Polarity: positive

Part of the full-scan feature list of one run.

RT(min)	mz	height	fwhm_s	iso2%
16.86	542.554	5.5e1	5	-
16.86	732.554	5.0e1	6	-
16.86	444.335	4.7e1	14	-
16.86	349.288	4.3e1	10	-
16.87	509.472	1.4e2	13	-
16.87	575.514	1.3e2	6	-
16.87	424.364	1.3e2	31	-
16.87	441.358	1.1e2	6	-
16.87	645.591	8.9e1	9	-
16.87	540.150	8.5e1	4	-
16.87	408.354	7.7e1	14	-
16.87	550.172	7.7e1	5	-
16.87	470.454	7.4e1	7	-
16.87	663.461	7.3e1	4	-
16.87	367.302	6.6e1	10	-
16.87	417.304	6.3e1	7	-
16.87	533.362	5.6e1	4	-
16.87	625.628	5.5e1	3	-
16.87	551.172	4.8e1	5	-
16.87	511.387	4.1e1	6	-
16.88	466.418	1.4e2	5	-
16.88	631.569	1.3e2	4	-
16.88	654.574	1.1e2	8	-
16.88	515.409	1.0e2	7	-
16.88	726.617	1.0e2	5	-
16.88	380.318	8.4e1	18	-
16.88	453.403	8.2e1	4	-
16.88	397.340	7.9e1	3	-
16.88	519.129	7.3e1	6	-
16.88	419.327	6.6e1	9	-
16.88	407.330	5.5e1	18	-
16.88	427.388	5.1e1	12	-
16.89	445.317	1.3e2	16	-
16.89	568.468	1.1e2	5	-
16.89	499.388	1.0e2	7	-
16.89	540.432	8.9e1	3	-
16.89	651.643	8.3e1	9	-
16.89	413.267	7.9e1	9	-
16.89	102.087	7.7e1	6	-
16.89	611.611	7.7e1	5	-
16.89	500.409	7.4e1	13	-
16.89	597.490	6.9e1	3	-
16.89	402.286	5.9e1	6	-
16.89	472.372	5.6e1	3	-
16.89	716.672	5.4e1	3	-
16.89	802.607	4.2e1	9	-
16.90	557.447	1.4e2	15	-
16.90	491.411	1.2e2	8	-
16.90	664.656	1.2e2	4	-
16.90	623.611	1.0e2	5	-
16.90	637.614	1.0e2	4	-
16.90	514.427	8.6e1	4	-
16.90	746.541	7.3e1	5	-
16.90	713.605	6.9e1	6	-
16.90	740.647	6.8e1	5	-
16.90	406.332	5.5e1	8	-
16.90	500.510	5.2e1	14	-
16.90	789.597	4.2e1	3	-
16.90	624.627	1.3e2	4	-
16.90	490.428	1.1e2	3	-
16.90	502.415	9.4e1	7	-
16.90	489.333	8.1e1	7	-
16.90	660.485	6.4e1	6	-
16.90	733.550	5.3e1	6	-
16.90	832.604	4.4e1	4	-
16.90	528.548	3.7e1	4	-
16.91	600.527	1.5e2	4	-
16.91	483.455	1.0e2	3	-
16.91	569.458	9.7e1	6	-
16.91	459.349	9.6e1	4	-
16.91	515.415	9.4e1	3	-
16.91	443.325	8.4e1	6	-
16.91	405.310	6.7e1	16	-
16.91	354.293	6.1e1	4	-
16.91	499.492	5.8e1	7	-
16.91	672.498	5.6e1	6	-
16.91	412.384	4.8e1	6	-
16.91	458.352	4.4e1	5	-
16.92	603.524	1.4e2	5	-
16.92	481.434	1.1e2	12	-
16.92	695.579	6.5e1	9	-
16.92	369.316	5.6e1	19	-
16.92	418.324	3.7e1	7	-
16.92	229.140	3.3e1	4	-
16.93	357.257	1.3e2	13	-
16.93	699.589	1.1e2	5	-
16.93	655.557	8.9e1	3	-
16.93	426.392	6.4e1	5	-
16.93	431.325	3.7e1	5	-
16.94	649.619	1.1e2	5	-
16.94	488.400	9.8e1	13	-
16.94	447.349	9.2e1	6	-
16.94	624.522	7.6e1	4	-
16.94	429.314	7.3e1	13	-
16.94	486.380	6.7e1	6	-
16.95	607.581	1.5e2	4	-
16.95	539.516	1.4e2	21	-
16.95	631.557	1.3e2	4	-
16.95	700.549	1.2e2	12	-
16.95	789.448	1.1e2	3	-
16.95	423.352	9.5e1	12	-
16.95	399.317	7.0e1	4	-
16.95	730.698	4.9e1	10	-
16.96	769.466	1.5e2	3	-
16.96	561.493	1.3e2	7	-
16.96	424.364	1.2e2	11	-
16.96	643.548	1.1e2	5	-
16.96	436.376	9.8e1	9	-
16.96	666.667	9.8e1	9	-
16.96	556.566	5.9e1	6	-
16.96	433.341	5.6e1	14	-
16.96	531.450	1.2e2	8	-
16.96	687.590	1.0e2	4	-
16.96	661.620	9.5e1	19	-
16.96	377.302	5.4e1	4	-
16.97	625.624	8.0e1	5	-
16.97	583.589	7.9e1	5	-
16.97	514.417	7.6e1	4	-
16.97	717.686	3.8e1	5	-
16.98	553.535	1.3e2	6	-
16.98	505.434	1.3e2	57	-
16.98	598.509	1.3e2	2	-
16.98	623.612	1.2e2	4	-
16.98	568.459	1.1e2	10	-
16.98	423.346	8.0e1	3	-
16.98	761.203	5.4e1	6	-
16.99	619.581	1.5e2	5	-
16.99	613.522	1.1e2	3	-
16.99	746.557	1.0e2	7	-
16.99	616.439	7.7e1	4	-
16.99	457.340	6.7e1	13	-
17.00	635.609	1.2e2	5	-
17.00	700.649	9.4e1	6	-
17.00	408.350	7.3e1	5	-
17.00	497.373	5.7e1	5	-
17.00	842.668	3.8e1	6	-
17.01	449.378	1.0e2	6	-
17.01	322.311	8.3e1	3	-
17.01	525.411	7.3e1	4	-
17.01	652.538	7.3e1	5	-
17.01	741.619	7.0e1	8	-
17.01	417.309	6.6e1	3	-
17.01	412.380	4.9e1	8	-
17.01	531.437	1.2e2	5	-
17.01	406.326	1.1e2	5	-
17.01	703.529	1.1e2	5	-
17.01	439.385	9.8e1	16	-
17.01	384.341	9.3e1	6	-
17.01	250.177	6.9e1	4	-
17.01	727.607	6.8e1	6	-
17.01	789.602	6.3e1	12	-
17.01	708.705	5.3e1	5	-
17.01	209.156	5.3e1	2	-
17.02	226.182	1.2e2	4	-
17.02	477.405	1.2e2	26	-
17.02	503.414	1.1e2	6	-
17.02	649.626	1.0e2	4	-
17.02	671.585	1.0e2	5	-
17.02	469.438	9.6e1	9	-
17.02	637.628	9.2e1	5	-
17.02	680.679	8.8e1	15	-
17.02	710.630	8.4e1	10	-
17.02	193.158	7.4e1	4	-
17.02	788.588	7.2e1	4	-
17.02	266.172	6.7e1	3	-
17.02	644.474	6.6e1	5	-
17.02	719.541	5.8e1	5	-
17.02	693.679	5.3e1	4	-
17.02	772.581	5.2e1	3	-
17.03	312.323	1.3e2	3	-
17.03	746.540	8.7e1	3	-
17.03	514.419	7.8e1	4	-
17.03	352.306	7.5e1	8	-
17.03	533.350	5.9e1	3	-
17.04	504.438	1.4e2	36	-
17.04	476.409	1.4e2	16	-
17.04	712.615	1.3e2	21	-
17.04	682.590	1.2e2	6	-
17.04	569.451	9.6e1	4	-
17.04	405.315	7.0e1	4	-
17.04	511.384	5.4e1	9	-
17.04	467.340	5.1e1	5	-
17.04	538.150	4.6e1	8	-
17.04	418.330	4.4e1	3	-
17.04	432.347	3.7e1	4	-
17.05	536.156	1.3e2	9	-
17.05	515.416	1.0e2	7	-
17.05	570.572	8.6e1	7	-
17.05	527.522	8.1e1	9	-
17.05	397.339	7.2e1	10	-
17.05	471.353	6.1e1	4	-
17.05	704.530	6.0e1	4	-
17.05	810.673	5.1e1	7	-
17.05	758.569	5.1e1	8	-
17.05	612.175	5.0e1	7	-
17.06	686.627	1.3e2	11	-
17.06	760.201	1.2e2	17	-
17.06	379.300	1.1e2	38	-
17.06	596.485	1.0e2	8	-
17.06	425.370	9.3e1	25	-
